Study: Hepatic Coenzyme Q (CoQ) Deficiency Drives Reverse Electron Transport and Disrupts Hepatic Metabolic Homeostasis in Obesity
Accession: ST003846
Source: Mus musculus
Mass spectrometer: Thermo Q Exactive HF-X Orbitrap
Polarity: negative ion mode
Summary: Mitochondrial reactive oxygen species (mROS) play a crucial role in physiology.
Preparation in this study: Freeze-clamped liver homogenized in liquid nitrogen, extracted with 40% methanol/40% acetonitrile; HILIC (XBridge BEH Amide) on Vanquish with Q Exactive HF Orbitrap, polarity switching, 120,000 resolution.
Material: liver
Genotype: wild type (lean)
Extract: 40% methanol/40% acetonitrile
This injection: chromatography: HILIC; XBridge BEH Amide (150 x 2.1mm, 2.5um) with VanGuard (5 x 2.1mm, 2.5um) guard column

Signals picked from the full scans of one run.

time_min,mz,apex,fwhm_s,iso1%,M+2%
0.34,94.981,7.4e5,71,-,-
0.34,232.764,5.5e5,61,-,-
0.36,172.958,5.7e5,66,-,-
0.36,299.006,3.6e5,69,-,-
0.36,234.762,3.3e5,61,-,-
0.36,230.766,3.1e5,33,-,-
0.58,194.906,2.0e5,62,-,-
1.08,134.866,4.2e6,71,-,-
1.08,132.868,3.8e6,71,-,-
1.08,136.863,1.5e6,69,-,-
1.08,116.929,6.2e5,27,-,-
1.08,156.912,2.8e5,69,-,-
1.10,865.506,8.1e5,6,54,16
1.10,675.522,5.8e5,7,40,-
1.10,339.233,5.1e5,4,22,-
1.10,165.041,3.7e5,6,-,-
1.10,723.522,3.7e5,6,53,-
1.10,699.522,3.1e5,7,43,-
1.10,649.505,2.5e5,7,40,-
1.10,817.505,2.4e5,4,52,-
1.13,265.148,8.7e5,4,-,-
1.13,651.521,5.2e5,8,42,-
1.13,677.538,2.8e5,8,54,-
1.13,325.185,2.3e5,4,-,-
1.15,434.266,3.2e6,4,23,3
1.15,374.245,2.9e6,4,21,2
1.15,426.968,2.7e6,4,8,4
1.15,413.291,1.2e6,5,-,-
1.15,337.039,1.1e6,4,-,-
1.15,415.307,7.3e5,5,22,-
1.15,461.291,4.4e5,5,29,-
1.15,311.169,2.0e5,5,-,-
1.17,321.044,1.3e6,5,-,-
1.17,432.222,6.0e5,4,28,-
1.17,239.060,5.3e5,10,5,7
1.20,327.233,7.7e6,5,23,2
1.20,283.264,3.3e6,5,19,-
1.20,303.233,1.9e6,5,22,-
1.20,329.249,1.1e6,4,25,-
1.20,223.799,6.3e5,9,-,-
1.20,221.801,5.0e5,9,-,-
1.20,305.249,4.3e5,4,-,-
1.20,309.280,3.2e5,4,-,-
1.20,225.796,2.9e5,9,-,-
1.20,307.264,2.1e5,4,-,-
1.22,279.233,1.3e7,4,19,-
1.22,281.249,8.6e6,5,20,1
1.22,301.217,3.6e6,4,22,-
1.22,864.579,1.7e6,6,55,16
1.22,838.564,2.8e5,5,51,-
1.24,255.233,1.2e7,5,17,-
1.24,762.510,3.3e6,7,43,12
1.24,253.218,2.8e6,5,17,-
1.24,277.218,1.7e6,5,-,-
1.24,840.580,9.8e5,5,49,-
1.24,788.526,7.2e5,7,51,-
1.24,814.563,2.5e5,5,52,-
1.24,736.494,2.2e5,5,43,-
1.26,816.578,2.3e6,7,45,-
1.26,738.510,5.6e5,7,45,-
1.26,227.202,5.5e5,5,15,-
1.26,766.542,4.4e5,6,47,11
1.26,790.543,3.6e5,8,46,13
1.26,714.510,2.8e5,6,43,-
1.26,142.051,1.9e5,12,-,-
1.28,237.186,7.8e5,4,14,-
1.28,253.181,3.1e5,5,-,-
1.28,295.228,2.2e5,6,-,-
1.31,146.909,4.3e5,17,-,-
1.31,297.244,3.9e5,5,19,-
1.31,148.907,2.0e5,16,-,-
1.31,293.176,2.0e5,5,15,-
1.33,178.881,1.5e6,14,2,43
1.33,498.290,4.6e5,5,25,-
1.35,174.993,8.0e5,18,4,-
1.35,94.981,7.9e5,33,-,-
1.35,119.017,3.2e5,33,4,-
1.35,512.269,2.9e5,6,29,-
1.37,217.003,1.4e7,17,7,1
1.37,155.874,3.7e6,17,-,-
1.37,157.872,2.7e6,16,-,-
1.37,201.026,8.8e5,16,5,11
1.37,159.870,5.0e5,13,-,-
1.37,374.992,4.5e5,12,12,-
1.37,172.958,3.6e5,33,-,-
1.37,220.996,2.9e5,17,6,-
1.37,116.929,2.9e5,12,-,-
1.37,235.974,1.9e5,22,-,-
1.43,89.025,5.7e5,23,3,-
1.47,179.919,1.9e6,19,1,43
1.47,299.006,6.6e5,18,8,-
1.47,135.929,3.6e5,16,-,-
1.47,121.030,2.4e5,49,8,-
1.49,134.866,8.2e6,24,-,-
1.49,132.868,7.6e6,24,-,-
1.49,136.863,2.8e6,24,-,-
1.49,514.284,1.5e6,6,27,4
1.49,156.912,7.5e5,28,2,29
1.49,112.923,4.1e5,29,-,-
1.49,138.860,3.7e5,23,-,-
1.49,114.921,1.9e5,27,-,-
1.56,223.799,4.5e5,24,-,-
1.56,221.801,3.8e5,27,-,-
1.56,225.796,2.3e5,24,-,-
1.79,283.264,5.8e5,9,17,-
1.79,233.030,2.0e5,14,-,-
1.82,255.233,1.6e6,6,17,-
1.82,129.019,2.5e5,14,-,-
1.84,554.347,3.0e6,4,28,-
1.84,816.578,2.4e6,5,48,22
1.84,498.289,1.2e6,4,28,-
1.84,582.378,1.1e6,4,-,-
1.84,227.202,1.0e6,6,15,-
1.84,293.176,8.9e5,4,16,-
1.84,864.579,7.9e5,5,54,16
1.84,452.278,7.6e5,4,-,-
1.84,840.580,6.6e5,5,47,-
1.84,578.347,6.2e5,4,-,-
1.84,834.531,5.0e5,5,48,-
1.84,229.181,4.7e5,5,15,-
1.84,157.124,4.2e5,5,10,-
1.84,480.310,3.9e5,5,-,-
1.84,226.145,3.4e5,4,-,-
1.84,199.171,2.8e5,5,-,-
1.84,806.500,2.7e5,5,-,-
1.84,171.139,2.6e5,5,-,-
1.84,868.611,2.3e5,6,52,22
1.84,143.108,2.0e5,6,-,-
1.84,810.531,2.0e5,12,-,-
1.86,885.553,2.3e6,5,51,14
1.86,762.510,1.6e6,5,45,19
1.86,512.269,7.8e5,6,27,-
1.86,766.542,6.8e5,6,48,14
1.86,412.117,5.4e5,5,18,32
1.86,844.611,4.7e5,9,56,14
1.86,857.522,4.4e5,5,51,-
1.86,738.509,4.0e5,5,46,-
1.86,790.542,3.9e5,5,51,11
1.86,788.526,3.6e5,5,57,-
1.86,842.596,2.8e5,5,48,-
1.86,714.509,2.8e5,5,49,-
1.86,883.537,2.1e5,5,-,-
1.88,514.284,6.6e6,10,29,4
1.90,223.799,6.9e5,8,-,-
1.90,221.801,5.4e5,8,-,-
1.90,225.796,3.1e5,8,-,-
1.90,267.748,2.0e5,12,-,-
1.92,180.957,4.0e5,55,-,-
1.92,121.030,2.8e5,23,-,-
1.94,112.923,3.6e5,23,-,-
1.94,147.947,3.3e5,62,-,-
1.94,158.910,2.4e5,8,-,-
1.94,115.077,2.0e5,7,-,-
1.94,103.957,1.9e5,24,-,-
1.97,241.083,3.6e5,5,-,-
1.99,204.858,2.5e5,7,-,-
1.99,599.320,2.1e5,5,29,-
2.01,178.815,6.5e6,7,-,-
2.01,176.818,3.8e6,7,-,-
2.01,180.813,3.3e6,7,-,-
2.01,222.765,1.9e6,5,-,-
2.01,224.763,1.4e6,5,-,-
2.01,202.860,8.8e5,7,-,-
2.01,220.767,7.4e5,5,-,-
2.01,200.862,6.1e5,7,-,-
2.01,80.917,6.1e5,7,-,-
2.01,78.919,5.6e5,5,-,-
2.01,182.811,4.8e5,7,-,-
2.01,226.761,3.0e5,5,-,-
2.01,169.850,3.0e5,5,-,-
2.01,158.870,2.1e5,7,-,-
2.01,223.020,2.0e5,41,-,-
2.01,291.793,2.0e5,5,-,-
2.01,167.852,1.9e5,7,-,-
2.03,172.098,2.2e5,8,10,-
2.08,94.981,8.9e5,30,-,-
2.08,156.912,7.0e5,23,-,-
2.08,116.929,4.9e5,24,-,-
2.08,269.890,2.5e5,32,6,88
2.08,158.910,2.2e5,10,-,-
2.10,222.027,2.8e5,10,8,9
2.15,227.067,2.1e5,5,-,-
2.17,172.958,5.3e5,19,-,-
2.22,245.845,4.1e5,30,4,106
2.22,299.006,4.0e5,39,-,-
2.22,99.006,1.9e5,38,-,-
2.24,197.032,1.1e6,7,6,-
2.24,294.930,2.0e5,7,-,-
2.24,495.260,1.9e5,6,25,-
2.26,295.031,4.1e5,5,9,-
2.26,277.020,2.2e5,5,10,-
2.29,412.117,7.9e6,7,20,32
2.29,604.144,9.3e5,5,23,30
2.29,117.056,7.2e5,7,6,-
2.29,586.134,3.1e5,5,29,31
2.29,172.098,2.5e5,7,6,-
2.29,603.160,1.9e5,5,16,-
2.33,173.009,2.7e6,11,6,1
2.33,129.020,1.4e6,14,4,1
2.33,190.036,1.3e6,12,6,1
